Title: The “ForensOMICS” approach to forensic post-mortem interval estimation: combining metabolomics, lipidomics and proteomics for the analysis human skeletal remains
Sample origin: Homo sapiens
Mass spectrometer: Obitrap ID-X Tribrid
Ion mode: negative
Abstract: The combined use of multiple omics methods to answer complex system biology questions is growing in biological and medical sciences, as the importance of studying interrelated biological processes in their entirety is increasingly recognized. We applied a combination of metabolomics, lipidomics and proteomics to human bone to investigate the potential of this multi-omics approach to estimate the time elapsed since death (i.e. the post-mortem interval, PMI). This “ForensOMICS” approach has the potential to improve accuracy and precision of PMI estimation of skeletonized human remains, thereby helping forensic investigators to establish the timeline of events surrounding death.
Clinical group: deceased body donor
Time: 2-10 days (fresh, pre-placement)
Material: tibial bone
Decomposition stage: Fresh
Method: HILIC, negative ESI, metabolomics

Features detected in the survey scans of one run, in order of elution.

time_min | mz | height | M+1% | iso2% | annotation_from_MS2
7.86 | 963.710 | 1.3e6 | 62 | - |
7.86 | 747.575 | 6.4e5 | 51 | - |
7.87 | 749.590 | 7.7e5 | 48 | 16 |
7.87 | 837.607 | 6.7e5 | 54 | 15 |
7.88 | 989.726 | 9.1e5 | - | - |
7.89 | 735.576 | 3.0e6 | 47 | 13 |
7.89 | 781.580 | 4.3e5 | 62 | 19 | C45H81O10-
7.89 | 863.622 | 3.5e5 | 69 | - |
7.90 | 803.562 | 3.3e5 | 53 | 22 |
7.92 | 833.649 | 2.6e5 | 49 | - |
7.94 | 895.684 | 7.1e5 | 57 | - |
7.94 | 841.641 | 3.0e5 | 54 | 15 | C47H90N2O8P-
7.96 | 764.578 | 7.7e5 | 47 | 14 |
7.99 | 921.700 | 1.2e6 | 61 | - |
7.99 | 790.594 | 8.8e5 | 47 | 14 |
7.99 | 847.663 | 3.5e5 | 59 | 15 |
7.99 | 709.560 | 2.2e5 | 47 | 13 |
8.00 | 596.524 | 2.7e5 | 34 | - |
8.02 | 893.669 | 2.2e5 | 59 | - |
8.03 | 584.524 | 3.4e6 | 39 | 9 |
8.03 | 574.495 | 7.6e5 | 40 | 31 |
8.03 | 990.729 | 6.1e5 | - | - |
8.03 | 601.514 | 3.8e5 | 36 | 11 |
8.03 | 698.501 | 2.9e5 | 49 | 14 |
8.03 | 889.638 | 2.6e5 | 63 | - |
8.05 | 735.576 | 1.9e6 | 47 | - |
8.05 | 723.576 | 6.6e5 | 44 | 12 | C43H80O8 [M-H]-
8.05 | 581.524 | 5.7e5 | 37 | 8 |
8.05 | 781.580 | 3.0e5 | - | - |
8.05 | 803.562 | 2.3e5 | - | - |
8.07 | 809.575 | 2.7e5 | 64 | - |
8.07 | 591.461 | 2.5e5 | 42 | - |
8.08 | 761.591 | 1.1e6 | 50 | - |
8.11 | 749.591 | 3.6e6 | 51 | 14 |
8.11 | 817.578 | 3.6e5 | 49 | 16 |
8.13 | 1173.286 | 7.9e5 | 110 | - |
8.13 | 948.719 | 6.9e5 | - | - |
8.13 | 919.685 | 5.0e5 | - | - |
8.14 | 811.586 | 2.2e5 | 53 | - |
8.16 | 596.524 | 1.8e6 | 36 | 8 | Cer 35:1;O2, C35H69NO3 [M+HCOO]-
8.16 | 586.495 | 4.7e5 | 37 | 34 |
8.16 | 920.689 | 2.9e5 | - | - |
8.17 | 973.731 | 8.0e5 | 65 | - |
8.17 | 613.514 | 2.2e5 | 37 | - |
8.18 | 641.374 | 3.0e5 | - | - |
8.18 | 378.916 | 2.1e5 | - | - |
8.18 | 492.360 | 2.5e6 | - | - |
8.18 | 837.607 | 1.1e6 | 53 | - |
8.18 | 763.573 | 4.1e5 | - | - |
8.19 | 723.576 | 5.2e5 | 58 | 15 | C43H80O8 [M-H]-
8.19 | 801.622 | 3.0e5 | 59 | - |
8.19 | 584.524 | 2.4e5 | 40 | - |
8.21 | 847.664 | 2.1e5 | - | - |
8.23 | 806.588 | 1.6e6 | 43 | 12 | C43H85NO10P-
8.23 | 563.339 | 2.5e5 | 45 | 15 |
8.23 | 874.574 | 2.4e5 | 41 | 13 | C44H86NNaO12P-
8.24 | 737.591 | 4.6e6 | 48 | 13 |
8.24 | 749.591 | 4.0e6 | 50 | 14 | C45H81O8-
8.24 | 783.596 | 1.1e6 | 47 | 13 |
8.24 | 795.596 | 7.3e5 | 52 | 17 |
8.24 | 805.578 | 4.1e5 | - | - |
8.24 | 817.578 | 3.5e5 | 47 | - | C46H82NaO10-
8.24 | 709.560 | 2.4e5 | 37 | - |
8.25 | 809.575 | 6.9e5 | 50 | - |
8.25 | 897.628 | 2.8e5 | 62 | - |
8.27 | 843.593 | 3.0e5 | - | - |
8.28 | 821.612 | 5.5e5 | 51 | - |
8.29 | 763.607 | 2.8e7 | 51 | 15 |
8.29 | 809.612 | 5.2e6 | 54 | 17 | C47H85O10-
8.29 | 803.626 | 4.4e6 | 47 | - | SM 38:1;O2, C43H87N2O6P [M+HCOO]-
8.29 | 832.602 | 3.6e6 | 43 | 13 |
8.29 | 775.607 | 3.3e6 | 52 | 16 |
8.29 | 831.594 | 2.1e6 | - | - |
8.29 | 735.576 | 8.3e5 | 46 | - |
8.29 | 900.588 | 4.8e5 | 42 | 12 |
8.29 | 799.584 | 4.7e5 | 54 | 38 |
8.29 | 899.581 | 4.6e5 | - | - |
8.29 | 917.669 | 4.4e5 | 66 | - |
8.29 | 1095.880 | 3.7e5 | 69 | 26 |
8.29 | 835.590 | 2.9e5 | 52 | - |
8.29 | 893.564 | 2.9e5 | 64 | 23 |
8.30 | 473.398 | 6.3e5 | 36 | 7 | C31H53O3-
8.30 | 871.612 | 5.0e5 | 58 | 21 | C45H89N2NaO10P-
8.32 | 943.684 | 4.1e5 | 79 | - |
8.33 | 923.644 | 8.3e5 | 56 | - |
8.34 | 855.656 | 6.9e6 | 56 | 16 | C47H91N2O6P [M+HCOO]-
8.35 | 837.634 | 4.4e5 | 17 | - |
8.36 | 965.725 | 2.0e6 | - | - |
8.36 | 991.742 | 1.6e6 | 60 | - |
8.36 | 1121.895 | 2.5e5 | - | - |
8.36 | 764.578 | 2.2e5 | - | - |
8.38 | 897.628 | 4.2e5 | 55 | 26 |
8.38 | 839.621 | 2.9e5 | 53 | - |
8.38 | 491.357 | 6.5e6 | - | - |
8.38 | 829.642 | 3.4e6 | 53 | 14 | C46H90N2O8P-
8.38 | 737.591 | 3.2e6 | 48 | 13 |
8.38 | 917.706 | 7.3e5 | 56 | 29 |
8.38 | 783.597 | 7.1e5 | 52 | 14 | C45H83O10-
8.38 | 493.358 | 5.2e5 | - | - |
8.38 | 815.638 | 5.0e5 | 54 | - |
8.38 | 731.439 | 3.7e5 | - | - |
8.38 | 805.578 | 2.4e5 | - | - |
8.39 | 837.606 | 3.4e5 | 60 | - |
8.39 | 982.722 | 2.9e5 | - | - |
8.42 | 810.616 | 2.2e6 | 29 | 7 |
8.42 | 865.638 | 1.2e6 | 59 | - |
8.42 | 899.581 | 4.4e5 | - | - |
8.42 | 799.583 | 4.2e5 | - | - |
8.43 | 763.607 | 2.3e7 | 50 | 14 |
8.43 | 831.594 | 1.7e6 | - | - |
8.43 | 893.564 | 2.4e5 | 54 | - |
8.43 | 1096.883 | 2.2e5 | - | - |
8.45 | 925.597 | 3.6e5 | 53 | 16 |
8.46 | 789.623 | 1.9e7 | 52 | 15 | C48H85O8-
8.46 | 835.627 | 2.8e6 | 56 | 16 |
8.46 | 857.609 | 1.6e6 | 52 | 16 |
8.46 | 966.729 | 1.2e6 | - | - |
8.46 | 825.600 | 4.1e5 | 62 | 39 |
8.46 | 892.656 | 3.4e5 | - | - |
8.46 | 1121.896 | 2.4e5 | 82 | 37 |
8.47 | 851.622 | 3.0e5 | 72 | - |
8.47 | 919.581 | 2.0e5 | 64 | 28 |
8.50 | 913.691 | 3.3e5 | 60 | 38 |
8.51 | 933.736 | 4.4e5 | 61 | - |
8.51 | 1007.735 | 2.1e5 | - | - |
8.52 | 743.581 | 9.1e5 | 49 | - |
8.53 | 594.545 | 3.2e5 | 41 | 11 |
8.54 | 917.706 | 4.2e5 | 64 | - |
8.55 | 939.708 | 1.2e6 | 58 | - |
8.55 | 600.511 | 1.1e6 | 43 | 32 |
8.55 | 730.437 | 6.3e5 | - | - |
8.55 | 627.529 | 5.6e5 | 44 | 10 |
8.55 | 943.722 | 3.3e5 | 64 | - |
8.55 | 724.517 | 3.1e5 | 61 | 16 |
8.55 | 839.622 | 2.7e5 | 55 | - |
8.55 | 678.526 | 2.5e5 | 48 | - |
8.56 | 610.539 | 7.7e6 | 42 | 9 | C37H72NO5-
8.56 | 981.719 | 4.0e5 | - | - |
8.58 | 959.752 | 3.3e5 | 68 | - |
8.58 | 935.677 | 2.7e5 | 62 | - |
8.59 | 865.638 | 1.4e6 | 51 | 17 | C47H91N2NaO8P-
8.61 | 897.700 | 6.9e5 | 54 | 20 |
8.62 | 891.653 | 1.0e6 | 56 | 25 |
8.62 | 857.672 | 3.4e5 | 50 | 13 | SM 42:2;O2, C47H93N2O6P [M+HCOO]-
8.62 | 875.683 | 2.7e5 | 47 | - |
8.63 | 843.656 | 1.5e6 | 52 | 14 | C47H92N2O8P-
8.64 | 923.716 | 4.0e6 | 59 | 20 |
8.64 | 662.571 | 3.1e5 | 48 | 12 |
8.64 | 751.606 | 2.7e5 | 47 | 12 |
8.65 | 967.740 | 2.2e6 | 60 | 20 |
8.65 | 947.715 | 2.0e6 | - | - |
8.65 | 937.693 | 7.5e5 | 62 | - |
8.65 | 636.555 | 7.3e5 | 44 | 13 | C39H74NO5-
8.65 | 803.638 | 4.0e5 | 53 | - |
8.65 | 895.684 | 2.7e5 | - | - |
8.66 | 949.731 | 5.2e6 | 56 | 29 |
8.66 | 964.712 | 6.5e5 | - | - |
8.66 | 1018.721 | 2.6e5 | 43 | - |
8.67 | 921.700 | 1.1e6 | - | - |
8.67 | 777.622 | 6.6e5 | 49 | 13 |
8.69 | 817.642 | 1.2e6 | 50 | 13 | SM 39:1;O2, C44H89N2O6P [M+HCOO]-
8.69 | 1017.718 | 4.3e5 | - | - |
8.69 | 688.586 | 3.0e5 | 44 | 16 |
8.70 | 922.704 | 6.6e5 | - | - |
8.72 | 948.719 | 1.2e6 | - | - |
8.73 | 963.709 | 9.6e5 | - | - |
8.73 | 961.694 | 4.0e5 | 72 | - |
8.73 | 792.609 | 2.7e5 | 59 | 16 |
8.74 | 919.686 | 4.7e5 | 65 | - |
8.75 | 987.709 | 3.0e5 | - | - |
8.76 | 837.608 | 2.2e5 | 54 | - |
8.77 | 975.745 | 1.8e6 | 63 | - |
8.77 | 945.700 | 1.6e6 | 64 | - |
8.81 | 791.638 | 7.2e5 | 50 | 19 |
8.81 | 990.728 | 3.3e5 | - | - |
8.82 | 973.730 | 1.2e6 | 60 | - |
8.82 | 612.555 | 7.6e5 | 37 | 9 |
8.82 | 935.752 | 2.8e5 | 57 | - |
8.84 | 817.653 | 7.2e5 | 53 | 15 |
8.85 | 609.555 | 1.0e6 | 47 | 10 | C37H73N2O4-
8.85 | 1016.721 | 9.1e5 | 66 | 21 | C55H102NO15-
8.85 | 751.606 | 2.9e5 | 43 | 11 |
8.87 | 903.689 | 2.3e5 | - | - |
8.88 | 777.622 | 5.3e5 | 49 | 15 |
8.90 | 990.711 | 6.2e5 | 39 | - |
8.91 | 979.765 | 2.0e5 | - | - |
8.93 | 969.699 | 2.0e5 | 70 | - |
8.93 | 624.555 | 3.1e5 | 47 | 9 |
8.94 | 971.715 | 9.9e5 | 64 | - |
8.94 | 929.705 | 2.3e5 | - | - |
8.94 | 616.350 | 2.2e5 | 46 | - |
8.95 | 683.421 | 4.9e5 | - | - |
8.95 | 937.733 | 2.5e5 | 64 | - |
8.96 | 857.672 | 2.0e7 | 54 | 16 | C48H94N2O8P-
8.96 | 925.659 | 2.7e6 | 56 | 17 | C49H95N2NaO10P-
8.96 | 993.646 | 6.0e5 | 57 | 15 |
8.96 | 987.629 | 3.5e5 | 71 | 21 |
8.96 | 797.649 | 3.5e5 | 52 | 22 |
8.97 | 847.644 | 5.2e5 | 57 | 68 |
9.00 | 765.622 | 1.7e6 | 52 | 16 |
9.00 | 811.628 | 5.0e5 | 47 | 17 | C47H87O10-
9.01 | 961.767 | 3.3e5 | - | - |
9.01 | 961.613 | 2.3e5 | 53 | 18 |
9.01 | 743.581 | 2.1e5 | 57 | 18 |
9.02 | 831.657 | 1.3e7 | 53 | 15 |
9.02 | 967.630 | 3.7e5 | 54 | 17 |
9.02 | 821.628 | 3.2e5 | 53 | 109 |
9.02 | 771.632 | 2.8e5 | 41 | 15 |
9.03 | 791.638 | 3.7e6 | 53 | 15 |
9.03 | 899.644 | 1.8e6 | 50 | 14 |
9.03 | 837.643 | 8.1e5 | 58 | 16 |
9.03 | 883.687 | 2.3e5 | 50 | 21 |
9.04 | 859.626 | 2.8e5 | 56 | 17 |
9.06 | 817.654 | 4.4e5 | 59 | - |
9.08 | 684.423 | 2.6e5 | - | - |
9.09 | 967.740 | 3.2e6 | 61 | 21 |
9.09 | 925.731 | 1.9e6 | 55 | 18 |
9.09 | 772.483 | 5.7e5 | 66 | - |
9.09 | 691.535 | 4.7e5 | - | - |
9.09 | 983.734 | 3.6e5 | - | - |
9.09 | 1009.751 | 2.0e5 | 71 | 38 |
9.10 | 951.747 | 1.2e7 | 61 | 20 |
9.10 | 923.715 | 9.6e5 | 53 | - |
9.10 | 941.721 | 8.8e5 | 57 | 32 |
9.10 | 939.708 | 5.3e5 | 62 | - |
9.11 | 1019.734 | 8.3e5 | 61 | 24 |
9.12 | 683.526 | 2.0e5 | - | - |
9.13 | 655.505 | 3.2e5 | 48 | 34 |
9.14 | 665.534 | 4.1e5 | 50 | - |
9.16 | 949.731 | 3.6e6 | 61 | - |
9.16 | 993.756 | 1.8e6 | 63 | 28 |
9.16 | 709.541 | 2.1e5 | 56 | 14 |
9.17 | 984.737 | 2.3e5 | 53 | - |
9.18 | 975.746 | 2.3e6 | 61 | - |
9.18 | 854.670 | 6.2e5 | 55 | 16 | C49H92NO10-
9.18 | 989.725 | 5.5e5 | - | - |
9.18 | 871.687 | 3.2e5 | 57 | 17 |
9.18 | 1035.727 | 2.5e5 | 70 | 31 |
9.20 | 859.687 | 9.3e5 | 56 | 14 |
9.22 | 965.725 | 1.9e6 | 60 | - |
9.22 | 828.654 | 7.5e5 | 56 | 15 |
9.22 | 1001.760 | 3.2e5 | - | - |
9.24 | 833.672 | 6.8e5 | 52 | 15 | SM 40:0;O2, C45H93N2O6P [M+HCOO]-
9.25 | 622.576 | 4.3e5 | 49 | 14 |
9.27 | 977.762 | 7.0e6 | 62 | 23 |
9.27 | 991.741 | 1.3e6 | 66 | - |
9.27 | 1045.749 | 6.2e5 | 61 | 23 |
9.28 | 638.571 | 3.4e6 | 44 | 11 |
9.29 | 628.542 | 4.8e5 | 48 | 36 |
9.30 | 680.573 | 1.0e6 | 52 | 33 |
9.30 | 707.592 | 3.2e5 | 47 | 14 |
9.30 | 758.589 | 2.7e5 | 35 | 12 | C44H81NNaO7-
9.31 | 690.602 | 6.6e6 | 50 | 12 | C43H80NO5-
9.31 | 1180.789 | 2.3e5 | 73 | 31 |
9.35 | 664.586 | 3.5e6 | 45 | 12 | C41H78NO5-
9.35 | 845.672 | 3.2e6 | 52 | 15 | C46H93N2O6P [M+HCOO]-
9.35 | 654.558 | 4.8e5 | 56 | 41 |
9.35 | 913.660 | 4.2e5 | 54 | 18 | C48H95N2NaO10P-
9.38 | 981.757 | 4.1e5 | 64 | - |
9.42 | 1007.772 | 4.0e5 | 73 | - |
9.43 | 931.720 | 8.0e5 | 61 | - |
9.44 | 527.445 | 8.4e6 | 38 | 8 | C35H59O3-
9.46 | 957.735 | 4.6e5 | 62 | - |
9.46 | 999.745 | 4.6e5 | - | - |
9.47 | 903.690 | 4.2e5 | 64 | - |
9.50 | 997.731 | 2.8e5 | 63 | - |
9.51 | 1018.737 | 9.2e5 | 61 | 23 | C55H104NO15-
9.51 | 710.628 | 5.7e5 | 50 | 13 |
9.51 | 1000.749 | 3.1e5 | - | - |
9.51 | 640.586 | 2.6e5 | 46 | 12 | C39H78NO5-
9.52 | 965.763 | 5.8e5 | 59 | - |
9.52 | 929.705 | 4.1e5 | 59 | - |
9.53 | 842.669 | 2.6e5 | 63 | 16 | C48H92NO10-
9.55 | 637.587 | 4.4e5 | 42 | 16 |
9.55 | 668.573 | 2.3e5 | 61 | 37 |
9.56 | 678.602 | 1.3e6 | 44 | 12 | C42H80NO5-
9.56 | 991.778 | 6.4e5 | 67 | - |
9.56 | 995.771 | 3.9e5 | - | - |
9.59 | 885.704 | 2.7e5 | 61 | 16 |
9.59 | 969.751 | 2.6e5 | 53 | - |
9.60 | 652.586 | 1.1e6 | 42 | 10 |
9.61 | 996.775 | 2.2e5 | - | - |
9.63 | 1017.793 | 2.0e5 | 70 | 25 |
9.63 | 953.760 | 8.4e5 | 56 | 14 |
9.63 | 955.721 | 2.6e5 | 74 | - |
9.63 | 793.654 | 2.5e5 | 53 | 17 |
9.64 | 859.688 | 1.4e7 | 54 | 16 |
9.64 | 927.675 | 2.0e6 | 55 | - | C49H97N2NaO10P-
9.64 | 995.662 | 4.3e5 | 57 | 20 |
9.64 | 989.644 | 2.7e5 | 58 | 22 |
9.64 | 799.663 | 2.4e5 | 65 | 18 |
9.66 | 979.777 | 1.5e6 | 57 | 21 |
9.66 | 849.659 | 4.1e5 | 56 | 49 |
9.70 | 929.703 | 2.4e5 | - | - |
9.77 | 1005.792 | 2.4e5 | 54 | 18 |
9.77 | 754.654 | 2.1e5 | 43 | 10 | C45H88NO7-
9.81 | 856.685 | 8.6e5 | 56 | 19 | C49H94NO10-
9.83 | 879.690 | 4.0e5 | 59 | - |
9.85 | 682.589 | 3.0e6 | 50 | 36 |
9.85 | 676.623 | 1.2e6 | 50 | 11 |
9.85 | 709.608 | 8.2e5 | 53 | 12 |
9.85 | 861.703 | 4.2e5 | 57 | 15 | SM 42:0;O2, C47H97N2O6P [M+HCOO]-
9.85 | 806.592 | 2.9e5 | 61 | 21 |
9.85 | 731.628 | 2.4e5 | 48 | 15 |
9.86 | 692.618 | 2.3e7 | 49 | 13 | C43H82NO5-
9.86 | 760.605 | 9.9e5 | 53 | 12 | C44H83NNaO7-
9.88 | 650.607 | 1.7e6 | 47 | 11 |
9.90 | 656.574 | 1.8e6 | 43 | 31 |
9.90 | 734.589 | 5.8e5 | 45 | 15 | C42H81NNaO7-
9.91 | 666.602 | 1.6e7 | 46 | 11 | C41H80NO5-
9.91 | 1009.788 | 1.1e6 | 70 | 28 |
9.91 | 780.578 | 3.1e5 | 64 | 21 |
9.91 | 718.633 | 2.2e5 | 52 | 14 |
9.92 | 905.705 | 1.7e6 | 55 | - |
9.92 | 1035.804 | 7.1e5 | 68 | 30 |
9.93 | 909.736 | 3.7e5 | 58 | - |
9.93 | 895.677 | 3.2e5 | 67 | - |
9.93 | 873.704 | 2.6e5 | 56 | - |
9.99 | 931.721 | 2.6e6 | 65 | - |
10.00 | 994.797 | 1.1e6 | 36 | 10 |
10.00 | 921.697 | 4.9e5 | 72 | - |
10.00 | 967.778 | 2.2e5 | 63 | 24 |
10.01 | 957.736 | 1.4e6 | 61 | - |
10.03 | 993.794 | 1.7e6 | - | - |
10.04 | 1019.809 | 1.2e6 | 65 | 26 |
10.04 | 706.633 | 6.4e5 | 45 | 15 | C44H84NO5-
10.05 | 695.636 | 3.7e5 | 25 | 5 |
10.10 | 668.618 | 6.2e5 | 43 | 12 | C41H82NO5-
10.12 | 712.643 | 3.8e5 | 44 | 15 | C42H85NO4 [M+HCOO]-
10.17 | 664.623 | 3.3e5 | 47 | 12 |
10.18 | 748.604 | 2.1e5 | 40 | 13 | C43H83NNaO7-
10.19 | 680.618 | 4.7e6 | 49 | 12 | C42H82NO5-
10.19 | 670.589 | 7.9e5 | 49 | 40 |
10.19 | 697.608 | 2.3e5 | 42 | 15 |
10.22 | 881.704 | 2.4e5 | - | - |
10.25 | 898.696 | 2.9e5 | - | - |
10.27 | 899.693 | 2.4e5 | 42 | 16 |
10.28 | 897.692 | 4.8e5 | - | - |
10.30 | 907.721 | 1.9e6 | 57 | 19 |
10.30 | 963.781 | 3.6e5 | - | - |
10.31 | 937.766 | 4.3e5 | 63 | 22 |
10.33 | 923.708 | 8.2e5 | 67 | - |
10.38 | 933.737 | 5.5e6 | 61 | - |
10.40 | 720.649 | 7.2e5 | 51 | 14 |
10.40 | 949.724 | 6.1e5 | 74 | - |
10.41 | 959.752 | 4.3e6 | 66 | - |
10.41 | 805.621 | 2.3e6 | 63 | 29 |
10.41 | 763.574 | 1.9e6 | 57 | 25 |
10.41 | 405.266 | 7.4e5 | 26 | - |
10.41 | 652.623 | 2.5e5 | 39 | 11 |
10.44 | 694.633 | 2.5e7 | 48 | 12 | C43H84NO5-
10.44 | 678.639 | 1.8e6 | 50 | 12 |
10.44 | 808.618 | 2.9e5 | 59 | 20 |
10.45 | 762.620 | 7.5e5 | 46 | 13 | C44H85NNaO7-
10.45 | 711.623 | 4.8e5 | 48 | 14 |
10.46 | 684.605 | 1.9e6 | 50 | 33 |
10.64 | 696.649 | 6.2e5 | 49 | 12 | C43H86NO5-
10.65 | 926.727 | 4.2e5 | 77 | 35 |
10.67 | 909.734 | 3.8e5 | 59 | - |
10.69 | 935.752 | 3.4e6 | 63 | 20 |
10.69 | 961.767 | 2.7e6 | 64 | - |
10.71 | 708.649 | 7.8e5 | 46 | 15 |
10.71 | 925.723 | 6.9e5 | - | - |
10.71 | 953.741 | 3.3e5 | 39 | - |
10.72 | 835.613 | 8.7e5 | 66 | - |
10.74 | 951.739 | 5.1e5 | 86 | - |
10.77 | 963.774 | 6.0e5 | - | - |
10.81 | 837.615 | 3.2e5 | - | - |
10.81 | 987.784 | 2.2e5 | - | - |
10.96 | 722.664 | 4.4e5 | 57 | 14 | C45H88NO5-
11.10 | 753.545 | 2.1e5 | 55 | 64 |
11.14 | 963.783 | 3.3e5 | 69 | 27 |
11.32 | 795.592 | 4.4e5 | 63 | 57 |
11.33 | 873.607 | 2.5e5 | 61 | 27 |
11.39 | 514.891 | 2.4e5 | - | - |
11.73 | 795.592 | 3.5e5 | 61 | 57 |
11.77 | 867.631 | 2.1e5 | 76 | - |
12.21 | 367.242 | 5.4e5 | - | - |
12.23 | 867.631 | 2.7e5 | - | - |
12.27 | 446.904 | 2.8e5 | 10 | - |
12.27 | 369.239 | 2.1e5 | - | - |
12.28 | 514.891 | 2.4e5 | 11 | - |
12.38 | 405.266 | 6.1e5 | 22 | 3 |
12.69 | 367.242 | 6.3e5 | - | - |
12.70 | 877.659 | 1.7e6 | 71 | 37 |
12.70 | 867.631 | 3.2e5 | 74 | 72 |
12.71 | 481.329 | 2.3e5 | - | - |
12.72 | 446.904 | 2.7e5 | - | - |
12.72 | 514.891 | 2.3e5 | - | - |
12.72 | 369.239 | 2.2e5 | - | - |
13.00 | 868.633 | 2.0e5 | - | - |
13.05 | 867.631 | 2.8e5 | - | - |
13.46 | 919.706 | 1.2e6 | 69 | 40 |
13.66 | 909.677 | 2.4e5 | - | - |
14.06 | 987.786 | 2.5e5 | - | - |
